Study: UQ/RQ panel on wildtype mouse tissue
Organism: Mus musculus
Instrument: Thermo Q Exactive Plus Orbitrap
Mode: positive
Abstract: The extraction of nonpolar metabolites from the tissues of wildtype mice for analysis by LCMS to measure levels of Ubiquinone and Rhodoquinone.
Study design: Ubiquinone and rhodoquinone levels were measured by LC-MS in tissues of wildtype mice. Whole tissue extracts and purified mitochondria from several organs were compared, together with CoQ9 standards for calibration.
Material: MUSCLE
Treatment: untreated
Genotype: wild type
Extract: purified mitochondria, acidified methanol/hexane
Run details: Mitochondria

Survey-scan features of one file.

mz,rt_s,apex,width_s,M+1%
909.684,488,2.0e4,2,-
823.793,488,2.0e4,3,-
774.581,488,1.4e4,3,-
777.580,488,1.3e4,7,-
883.668,488,2.2e4,7,-
907.642,488,2.0e4,5,-
649.445,488,1.7e4,5,-
633.458,488,1.2e4,8,-
677.485,488,1.7e4,7,-
772.626,488,1.3e4,3,-
878.836,488,1.9e4,5,-
707.483,488,1.4e4,2,-
710.513,488,1.8e4,3,-
823.798,489,2.0e4,3,-
731.487,489,1.9e4,9,-
792.598,489,2.6e4,5,81
689.526,489,1.8e4,11,-
943.721,489,1.7e4,3,-
638.615,489,3.3e4,2,-
948.283,489,2.7e4,11,-
706.783,489,1.4e4,8,-
746.567,489,1.4e4,2,-
773.446,489,2.5e4,2,-
796.527,489,2.0e4,12,-
835.578,489,1.9e4,5,69
705.511,489,1.6e4,11,-
733.545,489,1.4e4,5,-
703.539,489,1.3e4,7,-
951.281,489,1.2e4,13,-
907.849,489,1.9e4,18,-
854.589,489,1.3e4,12,-
687.558,490,1.4e4,1,-
949.284,490,2.3e4,11,-
706.507,490,1.8e4,8,-
957.273,490,2.2e4,12,89
629.506,490,1.9e4,4,-
753.518,490,1.7e4,2,-
927.759,490,1.6e4,2,-
950.283,491,2.1e4,8,-
719.551,491,1.4e4,1,-
